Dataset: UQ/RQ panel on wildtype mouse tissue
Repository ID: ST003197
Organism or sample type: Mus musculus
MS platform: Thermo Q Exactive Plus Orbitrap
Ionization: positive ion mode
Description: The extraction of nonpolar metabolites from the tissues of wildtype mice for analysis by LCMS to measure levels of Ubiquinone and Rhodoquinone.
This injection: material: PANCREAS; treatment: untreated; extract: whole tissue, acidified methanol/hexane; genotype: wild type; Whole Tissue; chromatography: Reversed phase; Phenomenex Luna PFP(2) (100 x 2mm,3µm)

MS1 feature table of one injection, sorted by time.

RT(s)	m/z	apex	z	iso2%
521	913.717	1.7e4	-	-
521	614.490	1.7e4	-	-
521	806.567	2.1e4	-	-
521	924.768	2.0e4	-	-
521	910.696	2.3e4	-	-
521	774.448	1.6e4	-	-
521	871.723	1.5e4	-	-
522	788.618	2.5e4	-	-
522	635.459	1.9e4	-	-
522	907.666	2.8e4	1	-
522	913.727	2.4e4	-	-
522	765.525	1.7e4	-	-
522	631.552	1.6e4	-	-
523	870.730	1.7e4	-	-
523	649.444	1.8e4	-	-
523	774.432	1.6e4	-	-
524	638.604	1.9e4	-	-
524	923.774	2.6e4	-	-
524	898.752	2.4e4	-	-
524	925.774	1.6e4	-	-
524	796.521	1.5e4	-	-
524	738.505	1.7e4	1	-
524	605.419	1.6e4	-	-
524	886.703	1.6e4	-	-
524	936.716	1.5e4	-	-
524	939.748	2.0e4	-	-
524	774.447	2.0e4	-	-
524	631.544	1.6e4	-	-
525	775.573	1.7e4	-	-
525	924.777	1.5e4	-	-
525	891.691	2.7e4	-	-
525	917.705	2.4e4	-	-
525	638.614	2.0e4	-	-
525	884.683	2.0e4	-	-
525	863.619	1.7e4	-	-
525	871.722	1.6e4	-	-
525	915.705	1.5e4	-	-
525	951.665	1.5e4	-	-
526	770.577	1.5e4	-	-
526	923.767	2.2e4	1	-
527	917.713	2.0e4	-	-
527	649.444	1.7e4	-	-
528	884.691	1.8e4	-	-
528	870.718	1.7e4	-	-
528	666.639	1.8e4	-	-
528	939.738	1.6e4	-	-
528	796.521	1.5e4	-	-
528	727.464	1.5e4	-	-
528	744.573	1.5e4	-	-
529	788.615	2.2e4	-	-
529	785.590	1.7e4	-	-
529	811.594	1.6e4	-	-
529	658.513	1.6e4	-	-
529	738.515	1.8e4	-	-
530	809.579	1.7e4	-	-
531	631.547	1.7e4	-	-
531	614.492	1.7e4	-	-
531	774.433	1.6e4	-	-
531	884.695	1.6e4	-	-
532	642.513	1.7e4	-	-
532	791.553	1.6e4	-	-
532	738.505	1.6e4	-	-
532	879.600	2.2e4	-	-
532	632.646	2.1e4	-	-
532	774.446	1.9e4	-	-
533	891.694	2.4e4	-	-
533	863.621	1.5e4	-	-
533	737.552	2.3e4	-	-
533	605.418	1.9e4	1	-
533	649.443	1.7e4	-	-
533	631.551	1.6e4	-	-
533	913.716	1.9e4	-	-
533	638.615	1.7e4	-	-
533	693.474	1.6e4	-	-
533	774.433	1.6e4	-	-
533	744.566	1.8e4	-	-
533	679.478	2.2e4	-	-
533	738.513	1.7e4	-	-
533	677.472	1.7e4	-	-
533	819.601	1.6e4	-	-
533	792.567	1.6e4	-	-
533	898.741	2.1e4	-	-
534	925.749	1.6e4	-	-
534	836.583	1.6e4	-	-
534	614.489	1.8e4	-	-
534	915.705	1.5e4	-	-
535	631.543	1.6e4	-	-
535	863.629	1.6e4	-	-
536	679.480	2.2e4	-	-
536	710.510	1.7e4	-	-
536	635.465	1.9e4	-	-
536	871.727	1.7e4	-	-
536	648.469	1.5e4	-	-
536	638.617	1.6e4	-	-
536	658.511	1.6e4	-	-
537	792.554	1.7e4	1	-
537	785.589	1.5e4	-	-
537	914.734	1.5e4	-	-
537	686.409	2.4e4	-	-
537	693.474	1.5e4	-	-
538	811.592	1.8e4	-	-
539	638.604	1.7e4	-	-
539	939.744	1.7e4	-	-
539	879.602	2.4e4	-	-
539	774.448	2.2e4	-	-
539	631.542	1.9e4	-	-
539	765.524	1.9e4	-	-
539	889.661	1.5e4	-	-
539	858.678	1.5e4	-	-
540	783.570	2.3e4	-	-
540	809.586	1.8e4	-	-
540	775.573	1.7e4	-	-
540	796.521	1.6e4	-	-
540	621.437	2.3e4	-	-
540	677.480	1.8e4	-	-
540	639.411	1.5e4	-	-
540	686.406	3.5e4	-	-
540	920.721	2.5e4	-	-
540	908.679	2.1e4	-	-
540	649.443	1.8e4	-	-
540	938.731	1.8e4	-	-
540	858.665	1.8e4	-	-
540	793.570	1.5e4	-	-
540	905.622	1.5e4	-	-
540	923.773	3.2e4	-	-
540	935.715	2.8e4	-	-
540	885.698	2.8e4	1	38
540	819.598	2.0e4	-	-
540	619.432	1.6e4	-	-
541	635.465	1.8e4	-	-
541	811.587	1.6e4	-	-
541	788.619	2.8e4	-	-
541	610.613	3.0e4	-	-
541	791.545	2.0e4	-	-
541	863.621	1.9e4	-	-
541	924.770	1.7e4	-	-
541	892.692	1.5e4	-	-
541	723.509	2.2e4	-	-
542	806.570	2.1e4	-	-
542	744.568	1.8e4	-	-
542	939.748	1.7e4	-	-
542	891.692	2.7e4	-	-
542	879.591	2.1e4	-	-
543	937.726	2.7e4	-	-
543	632.645	2.0e4	-	-
543	868.704	2.0e4	-	-
543	911.711	4.3e4	1	-
543	907.668	3.6e4	-	-
543	883.679	3.0e4	1	-
543	913.721	2.6e4	-	-
543	713.446	2.5e4	-	-
543	933.692	2.3e4	-	-
543	927.717	1.8e4	-	-
543	881.650	1.6e4	-	-
543	753.516	1.6e4	-	-
543	939.738	1.7e4	-	-
543	785.590	2.0e4	-	-
543	642.513	1.7e4	-	-
543	915.704	1.6e4	-	-
543	880.608	1.6e4	-	-
543	841.683	1.5e4	-	-
544	614.490	1.7e4	-	-
544	908.691	1.5e4	-	-
544	767.535	1.6e4	-	-
544	638.617	1.6e4	-	-
545	666.639	1.6e4	-	-
545	649.441	1.6e4	-	-
545	727.463	1.6e4	-	-
545	796.524	1.6e4	-	-
546	817.450	2.8e4	-	-
546	791.545	1.9e4	-	-
546	775.571	1.6e4	-	-
546	688.524	2.0e4	-	-
546	750.527	1.9e4	-	-
547	635.467	1.7e4	-	-
547	898.752	2.7e4	-	-
547	935.717	2.5e4	-	-
548	785.586	1.7e4	-	-
548	870.715	2.2e4	-	-
548	679.483	2.1e4	-	-
548	868.704	2.0e4	-	-
548	631.545	2.0e4	-	-
548	931.674	1.6e4	1	-
548	642.513	1.5e4	-	-
548	732.550	1.5e4	-	-
548	737.552	2.6e4	-	-
549	796.535	1.6e4	-	-
549	693.474	1.5e4	-	-
549	658.511	1.6e4	-	-
550	881.641	1.6e4	-	-
550	885.698	2.4e4	1	-
550	744.568	1.8e4	-	-
550	892.693	1.7e4	-	-
550	939.741	1.6e4	-	-
550	912.719	2.3e4	-	-
550	936.718	1.9e4	-	-
550	632.636	1.6e4	-	-
550	785.590	1.7e4	-	-
551	792.555	1.6e4	-	-
551	702.536	1.5e4	-	-
551	868.709	1.7e4	-	-
551	632.646	1.6e4	-	-
551	922.739	2.2e4	-	-
551	908.679	1.7e4	-	-
551	870.721	1.5e4	-	-
552	677.478	1.7e4	-	-
552	649.442	1.8e4	1	-
552	871.723	1.7e4	-	-
552	809.584	1.8e4	-	-
552	738.509	1.7e4	-	-
553	621.438	2.3e4	-	-
553	870.713	2.0e4	-	-
553	861.620	1.6e4	-	-
553	865.677	1.5e4	-	-
553	908.688	1.5e4	-	-
553	727.463	1.5e4	1	-
553	649.438	1.9e4	-	-
554	635.464	1.8e4	-	-
554	908.680	1.5e4	-	-
555	750.525	1.7e4	-	-
555	635.458	1.6e4	-	-
555	767.532	1.6e4	-	-
555	870.723	1.9e4	-	-
555	811.592	1.7e4	-	-
556	881.655	1.7e4	-	-
556	638.604	1.5e4	-	-
556	631.545	2.2e4	1	-
557	885.698	2.6e4	1	45
557	817.473	2.5e4	-	-
557	912.722	2.1e4	-	-
557	774.432	1.7e4	1	-
557	632.645	1.6e4	-	-
557	931.684	1.5e4	1	-
557	915.706	1.5e4	1	-
557	907.668	3.7e4	-	-
557	891.692	2.9e4	-	-
557	922.747	2.6e4	-	-
557	879.599	2.0e4	-	-
557	791.545	1.9e4	-	-
557	939.741	1.8e4	1	-
557	661.498	1.6e4	-	-
557	819.602	1.6e4	-	-
557	780.553	2.2e4	-	-
558	806.574	1.7e4	-	-
558	770.584	1.6e4	-	-
560	892.702	1.7e4	-	-
560	649.444	1.8e4	-	-
560	869.712	3.5e4	-	-
560	744.566	2.0e4	-	-
560	908.679	1.7e4	-	-
560	753.513	1.6e4	-	-
561	727.467	1.7e4	-	-
561	796.524	1.6e4	-	-
561	679.480	2.1e4	-	-
561	879.594	1.9e4	-	-
561	716.553	1.6e4	-	-
561	632.646	1.8e4	-	-
561	658.513	1.5e4	-	-
562	638.615	1.5e4	-	-
562	677.479	1.7e4	-	-
562	744.566	1.7e4	1	-
563	912.721	2.4e4	-	-
563	801.604	1.5e4	-	-
563	933.693	2.6e4	-	-
563	621.441	2.4e4	-	-
563	631.546	2.3e4	-	-
563	879.600	2.3e4	1	-
564	905.635	1.8e4	-	-
564	785.592	1.6e4	-	-
564	635.464	1.9e4	-	-
564	642.514	1.9e4	-	-
564	788.620	2.6e4	-	-
565	811.592	1.7e4	-	-
565	922.745	2.8e4	-	-
565	939.740	1.8e4	-	-
565	632.647	1.6e4	-	-
565	889.665	1.5e4	-	-
566	614.491	1.6e4	-	-
566	913.727	2.6e4	-	-
566	885.691	2.3e4	-	-
566	638.608	1.7e4	-	-
566	748.536	1.6e4	-	-
566	796.525	1.6e4	-	-
567	738.507	1.8e4	-	-
567	723.504	1.7e4	-	-
567	835.573	2.7e4	-	-
567	937.713	2.4e4	-	-
567	868.705	2.2e4	-	-
567	936.718	1.8e4	-	-
567	908.678	1.7e4	-	-
568	886.707	1.7e4	-	-
568	871.721	1.6e4	-	-
568	738.513	1.6e4	-	-
569	677.475	1.5e4	-	-
569	672.530	2.1e4	1	-
569	809.585	1.8e4	-	-
570	750.525	1.8e4	-	-
570	939.741	1.7e4	-	-
570	869.710	4.0e4	1	-
570	686.406	3.2e4	-	-
570	817.449	3.0e4	-	-
570	867.699	3.0e4	-	-
570	910.700	3.0e4	-	-
570	917.708	2.7e4	1	-
570	920.724	2.7e4	-	-
570	713.446	2.6e4	-	-
570	923.773	2.6e4	-	-
570	937.723	2.4e4	1	-
570	912.721	2.4e4	-	-
570	898.752	2.3e4	-	-
570	884.690	2.3e4	-	-
570	908.679	2.0e4	-	-
570	819.598	2.0e4	1	50
570	892.696	2.0e4	-	-
570	915.702	1.9e4	-	-
570	732.553	1.8e4	-	-
570	775.573	1.6e4	-	-
570	889.663	1.6e4	-	-
570	817.474	2.1e4	1	-
571	621.439	2.5e4	-	-
571	638.601	1.6e4	-	-
571	635.458	1.6e4	-	-
571	649.442	1.9e4	-	-
572	913.721	2.7e4	-	-
572	688.524	1.9e4	-	-
572	811.591	1.7e4	-	-
572	751.527	1.5e4	-	-
572	879.596	2.1e4	-	-
572	863.622	2.0e4	-	-
572	631.547	1.6e4	-	-
572	938.732	1.5e4	-	-
572	879.605	1.9e4	-	-
572	638.602	1.5e4	-	-
573	647.477	1.5e4	-	-
573	677.475	1.5e4	-	-
573	812.621	1.6e4	-	-
573	737.555	1.9e4	-	-
574	909.694	4.8e4	-	-
574	935.718	2.9e4	-	-
574	923.774	2.6e4	-	-
574	884.688	2.2e4	-	-
574	908.690	1.8e4	-	-
574	914.735	1.7e4	-	-
574	870.725	1.7e4	-	-
574	632.646	1.6e4	-	-
574	924.752	1.6e4	-	-
575	881.639	1.7e4	-	-
575	642.509	1.9e4	-	-
575	757.464	1.9e4	-	-
575	738.506	1.8e4	-	-
576	614.490	1.7e4	-	-
576	631.546	1.8e4	-	-
576	819.596	1.6e4	1	-
577	871.727	1.7e4	-	-
577	686.407	2.8e4	-	-
579	935.710	2.3e4	-	-
579	869.713	2.9e4	1	-
579	907.667	2.8e4	-	-
579	879.599	2.3e4	1	-
579	933.696	2.0e4	-	-
579	881.651	1.8e4	1	-
579	621.442	2.3e4	-	-
579	861.608	1.5e4	-	-
580	804.554	1.6e4	-	-
580	621.436	2.1e4	-	-
581	865.672	1.7e4	1	-
581	635.464	1.9e4	-	-
581	660.493	1.6e4	-	-
582	688.517	1.7e4	-	-
582	608.387	2.3e4	-	-
582	679.481	2.2e4	-	-
582	652.435	1.5e4	-	-
582	725.531	5.0e4	-	-
582	911.512	3.4e4	-	-
582	838.636	3.3e4	-	-
582	791.019	3.2e4	-	-
582	798.021	2.4e4	-	-
582	813.041	2.0e4	-	-
583	841.441	4.4e4	-	-
583	803.473	4.3e4	-	-
583	852.477	4.2e4	-	-
583	805.587	3.2e4	-	-
583	815.541	3.1e4	-	-
583	961.401	3.1e4	-	-
583	892.528	3.0e4	-	-
583	960.359	2.8e4	-	-
583	817.453	2.8e4	-	-
583	986.421	2.6e4	-	-
583	784.011	2.5e4	-	-
583	814.047	2.2e4	-	-
583	837.622	2.0e4	-	-
583	815.063	1.7e4	-	-
583	842.677	5.0e4	1	36
583	809.470	4.8e4	-	-
583	899.496	4.7e4	1	-
583	913.519	3.8e4	1	-
583	980.372	3.7e4	-	-
583	696.499	3.6e4	-	-
583	976.403	3.4e4	-	-
583	989.422	3.3e4	-	-
